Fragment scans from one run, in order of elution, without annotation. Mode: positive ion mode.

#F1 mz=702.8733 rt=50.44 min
>25%: 226.950. 5-25%: 430.909 / 362.924 / 294.937 / 227.954 / 158.963.

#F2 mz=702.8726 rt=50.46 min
>25%: 226.951. 5-25%: 430.916 / 362.931 / 294.939 / 227.951 / 158.964.

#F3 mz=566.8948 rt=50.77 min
>25%: 226.951 / 158.964. 5-25%: 565.290 / 461.316 / 312.960 / 294.932 / 282.276 / 227.954 / 176.981 / 117.092. <5%: 525.297 / 365.127 / 253.090 / 177.105.

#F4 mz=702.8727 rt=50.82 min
>25%: 294.940 / 226.950. 5-25%: 565.561 / 430.906 / 362.924 / 306.877 / 227.199 / 224.059 / 216.925 / 184.076 / 177.020 / 158.963 / 141.111 / 133.085.

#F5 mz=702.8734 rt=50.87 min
>25%: 226.951. 5-25%: 556.822 / 430.922 / 407.016 / 364.928 / 363.028 / 362.931 / 341.302 / 296.944 / 294.937 / 244.165 / 227.954 / 223.813 / 158.967.

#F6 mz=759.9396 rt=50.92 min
>25%: 520.507 / 366.140 / 292.103 / 274.093 / 204.086 / 168.064. 5-25%: 521.489 / 367.143 / 275.097 / 226.952 / 215.057 / 205.089 / 168.039 / 138.055.

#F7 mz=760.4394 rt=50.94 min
>25%: 366.138 / 292.103 / 274.093 / 204.086. 5-25%: 657.214 / 520.508 / 367.137 / 282.283 / 275.098 / 264.271 / 215.057 / 205.090 / 168.068 / 138.056.

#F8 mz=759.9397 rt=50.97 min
>25%: 366.141 / 292.103 / 274.092 / 204.087. 5-25%: 521.504 / 520.513 / 367.141 / 275.093 / 264.266 / 256.080 / 205.091 / 168.065 / 144.067 / 138.053.

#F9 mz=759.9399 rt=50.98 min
>25%: 520.509 / 366.141 / 292.102 / 274.093 / 204.087 / 168.065. 5-25%: 657.235 / 521.509 / 367.148 / 275.095 / 197.040 / 186.076 / 169.068 / 138.056.

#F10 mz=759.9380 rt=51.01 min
>25%: 520.510 / 368.152 / 367.145 / 366.140 / 293.109 / 292.104 / 275.096 / 274.092 / 204.087 / 186.075 / 168.065. 5-25%: 528.185 / 521.511 / 138.054.

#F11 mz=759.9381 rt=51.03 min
>25%: 520.503 / 366.140 / 292.102 / 274.093 / 204.085. 5-25%: 657.237 / 367.141 / 293.112 / 275.101 / 205.090 / 187.078 / 186.077 / 168.068 / 138.054.

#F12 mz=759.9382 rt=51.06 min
>25%: 366.139 / 292.100 / 274.092 / 204.085 / 168.064. 5-25%: 538.518 / 521.517 / 520.509 / 367.141 / 293.114 / 275.093 / 184.071 / 167.034 / 138.053.

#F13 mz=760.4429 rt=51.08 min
>25%: 366.139 / 292.104 / 274.091 / 204.085 / 168.067 / 138.054. 5-25%: 522.528 / 521.502 / 520.506 / 368.142 / 367.143 / 356.909 / 293.107 / 256.084.

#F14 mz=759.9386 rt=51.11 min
>25%: 520.506 / 366.139 / 292.102 / 274.089 / 204.085 / 168.064. 5-25%: 522.514 / 367.140 / 276.110 / 275.092 / 264.261 / 186.074 / 167.034 / 138.054.

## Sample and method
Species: Pseudomonas aeruginosa
MS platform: maXis
Preparation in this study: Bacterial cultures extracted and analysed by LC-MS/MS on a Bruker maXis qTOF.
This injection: genotype: phzF2 transposon insertion mutant; treatment: pyocyanin; strain: PAO1 phzF2 transposon mutant
Dataset: Paeruginosa PAO1 - PhzF2 metabolomics
MassIVE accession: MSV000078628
